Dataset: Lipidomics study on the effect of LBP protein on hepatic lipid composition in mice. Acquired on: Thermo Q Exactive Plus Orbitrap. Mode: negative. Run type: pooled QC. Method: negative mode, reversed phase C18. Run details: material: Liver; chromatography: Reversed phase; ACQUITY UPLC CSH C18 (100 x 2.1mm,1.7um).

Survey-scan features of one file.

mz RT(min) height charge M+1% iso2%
264.7648 16.29 4.1e5 1 8 37
276.7973 16.29 2.8e5 - - -
209.8320 16.29 1.7e5 - - -
211.8810 16.29 1.6e5 - - -
492.1060 16.29 1.2e5 - - -
1375.9560 16.29 1.1e5 1 81 36
799.5824 16.29 1.0e5 - - -
951.8142 16.29 1.0e5 - - -
377.0832 16.29 8.2e4 - - -
738.5930 16.29 7.2e4 - - -
1455.0060 16.31 7.3e5 1 46 13
1423.9544 16.31 1.9e5 1 95 -
494.1025 16.31 1.2e5 - - -
924.7972 16.31 1.1e5 - - -
257.8172 16.31 1.1e5 - - -
255.8203 16.31 9.4e4 - - -
713.4904 16.34 5.9e5 2 80 -
726.4974 16.34 4.2e5 2 82 -
1480.0171 16.34 4.0e5 1 79 41
700.4824 16.34 3.2e5 2 77 -
988.8301 16.34 2.3e5 1 53 25
1165.8627 16.34 2.2e5 2 131 -
1178.8694 16.34 1.5e5 2 105 -
1152.8557 16.34 1.5e5 2 178 -
806.6211 16.34 7.5e4 1 54 -
1139.8475 16.34 7.2e4 2 137 -
848.7666 16.36 9.4e5 1 58 20
739.5057 16.36 2.6e5 2 82 -
1191.8773 16.36 1.0e5 2 89 -
874.7823 16.38 5.2e5 1 61 19
962.8139 16.38 3.1e5 1 73 -
926.8138 16.38 2.3e5 1 54 -
900.7979 16.41 3.4e5 1 66 21
387.1119 16.41 3.1e5 1 13 -
341.1066 16.41 1.3e5 - - -
723.9769 16.41 1.1e5 - - -
952.8289 16.41 9.8e4 1 71 -
230.0474 16.41 9.4e4 - - -
585.3250 16.41 7.8e4 - - -
378.2735 16.41 7.4e4 - - -
901.7253 16.43 1.8e5 1 61 -
276.7973 16.43 1.7e5 - - -
239.0579 16.47 6.5e5 - - -
313.0764 16.47 5.1e5 - - -
297.0450 16.47 1.8e5 - - -
224.0255 16.47 1.5e5 - - -
225.0234 16.47 1.3e5 - - -
899.7298 16.47 1.1e5 1 62 -
315.0730 16.47 8.2e4 - - -
240.0572 16.47 8.0e4 - - -
1121.9150 16.52 8.0e4 1 77 -
701.4906 16.54 4.3e5 2 95 -
1095.8993 16.54 1.6e5 1 78 24
1153.8628 16.54 1.6e5 2 116 -
949.7450 16.54 1.6e5 1 60 -
1403.9874 16.56 5.7e5 1 93 41
207.8350 16.56 3.1e5 - - -
205.8379 16.56 2.9e5 - - -
1069.8847 16.56 2.1e5 1 80 -
888.7978 16.56 1.2e5 1 75 -
1167.3721 16.56 1.1e5 2 78 -
851.7095 16.56 9.4e4 - - -
327.2306 16.56 8.3e4 - - -
1430.0018 16.59 1.9e5 1 73 40
714.9999 16.59 1.2e5 2 49 -
877.7248 16.61 1.1e5 1 87 -
914.8139 16.61 1.1e5 1 65 -
979.8447 16.63 4.3e5 1 37 -
248.9592 16.63 3.2e5 - - -
1456.0167 16.63 1.1e5 1 75 41
361.1610 16.63 8.7e4 - - -
952.8288 16.66 4.3e5 1 72 -
765.6209 16.66 3.7e5 1 53 14
791.6367 16.66 2.1e5 1 49 -
951.7614 16.66 1.1e5 1 50 -
491.3562 16.66 9.4e4 - - -
925.7459 16.68 9.6e4 1 61 -
314.0763 16.68 9.0e4 - - -
990.8450 16.70 8.6e5 1 69 26
954.8441 16.70 7.6e5 1 66 23
903.7453 16.70 1.2e5 1 63 -
892.7848 16.70 7.7e4 1 72 52
901.7459 16.77 2.4e5 1 65 -
405.2652 16.79 4.9e5 1 25 -
978.8446 16.79 1.5e5 1 63 -
927.7615 16.79 1.3e5 1 66 -
359.2600 16.79 1.1e5 - - -
226.0888 16.79 7.2e4 - - -
1123.9306 16.84 1.7e5 1 55 -
890.8137 16.86 9.3e5 - - -
916.8295 16.86 6.9e5 1 72 23
1097.9151 16.86 3.4e5 1 85 32
239.9012 16.86 2.0e5 - - -
942.8446 16.89 2.7e5 1 57 24
669.4545 16.89 2.4e5 1 42 12
211.0959 16.89 7.5e4 - - -
653.4600 16.91 2.0e5 1 41 -
214.9983 16.93 1.4e5 - - -
279.2309 16.93 1.3e5 1 21 -
248.9589 16.95 5.2e5 - - -
316.9455 16.95 4.6e5 - - -
920.8159 16.95 4.1e5 - - -
367.9040 16.95 2.6e5 1 22 -
394.8879 16.95 2.3e5 - - -
980.8593 16.95 2.0e5 1 68 -
452.9195 16.95 1.7e5 - - -
378.9158 16.95 1.5e5 - - -
232.7112 16.95 1.1e5 - - -
310.9289 16.95 1.0e5 - - -
207.0646 16.95 7.6e4 - - -
265.1461 16.98 8.5e5 1 15 -
379.2660 16.98 3.3e5 1 22 -
384.9326 16.98 2.2e5 - - -
459.3239 16.98 1.8e5 - - -
505.3292 16.98 1.6e5 - - -
326.9010 16.98 1.2e5 - - -
877.6585 16.98 1.2e5 1 66 -
1111.9299 16.98 8.2e4 - - -
402.8822 16.98 8.1e4 - - -
919.7049 16.98 7.8e4 1 73 49
403.2614 16.98 7.4e4 - - -
226.9640 16.98 7.3e4 - - -
903.7613 17.04 2.7e5 - - -
405.2651 17.07 4.2e5 1 21 -
929.7772 17.07 1.5e5 1 60 26
232.0428 17.07 9.0e4 - - -
359.2598 17.07 7.4e4 - - -
281.2466 17.11 4.2e5 - - -
766.5353 17.11 4.0e5 1 46 17
802.5565 17.11 3.6e5 1 51 -
826.5565 17.11 2.6e5 1 43 -
804.5716 17.11 2.5e5 1 51 -
850.5561 17.11 2.2e5 1 56 -
762.5038 17.11 1.8e5 1 48 -
830.5876 17.11 1.8e5 - - -
854.5877 17.11 1.6e5 - - -
885.5456 17.11 1.4e5 - - -
828.5696 17.11 1.3e5 - - -
764.5184 17.11 9.6e4 - - -
738.5034 17.11 9.3e4 - - -
790.5349 17.11 7.1e4 1 61 -
349.8725 17.16 9.4e5 - - -
248.9714 17.16 8.7e5 - - -
293.1739 17.16 7.5e5 1 19 -
588.6877 17.16 4.3e5 - - -
377.2703 17.16 2.8e5 - - -
361.1608 17.16 1.9e5 - - -
236.1036 17.16 1.4e5 - - -
344.1331 17.16 1.2e5 - - -
362.7341 17.16 1.1e5 - - -
221.1530 17.16 8.7e4 - - -
202.0129 17.16 7.7e4 - - -
248.9589 17.18 5.1e5 1 5 -
242.9416 17.18 1.8e5 - - -
877.6584 17.18 1.3e5 1 71 31
984.8915 17.21 1.1e5 1 74 -
948.8471 17.23 2.9e5 - - -
394.8879 17.23 1.7e5 - - -
333.1332 17.23 1.6e5 - - -
211.8810 17.23 1.4e5 - - -
276.7974 17.23 1.4e5 - - -
306.9170 17.23 8.0e4 - - -
326.9011 17.23 7.1e4 - - -
922.8317 17.25 7.8e5 1 78 -
316.9456 17.25 4.4e5 - - -
384.9329 17.25 2.1e5 - - -
452.9198 17.25 1.8e5 - - -
378.9159 17.25 1.3e5 - - -
435.8912 17.25 7.3e4 - - -
282.2499 17.27 8.7e4 - - -
405.2651 17.29 2.7e5 - - -
1486.1559 17.29 1.4e5 1 112 55
242.1744 17.29 1.4e5 - - -
931.7930 17.32 8.9e4 - - -
653.4600 17.34 1.7e5 1 47 -
214.9922 17.34 7.7e4 - - -
669.4549 17.36 2.1e5 1 35 15
221.0229 17.36 1.2e5 - - -
972.8917 17.36 8.8e4 1 58 33
283.2623 17.36 7.9e4 - - -
946.8765 17.39 7.8e5 1 62 24
215.0238 17.39 7.9e4 - - -
262.8780 17.41 3.0e5 - - -
802.5564 17.43 5.5e5 1 47 -
766.5353 17.43 4.5e5 1 44 -
804.5712 17.43 4.1e5 1 50 -
850.5563 17.43 4.0e5 1 53 -
826.5566 17.43 3.7e5 1 52 -
830.5876 17.43 2.8e5 1 51 30
854.5873 17.43 2.4e5 1 58 -
762.5038 17.43 2.3e5 1 45 -
885.5458 17.43 2.1e5 1 46 -
828.5697 17.43 1.8e5 - - -
738.5036 17.43 1.2e5 - - -
764.5190 17.43 1.2e5 1 42 -
742.5351 17.43 9.3e4 - - -
316.9457 17.45 4.1e5 - - -
986.9075 17.45 1.1e5 1 74 -
276.7974 17.48 5.0e5 - - -
211.8810 17.48 4.1e5 - - -
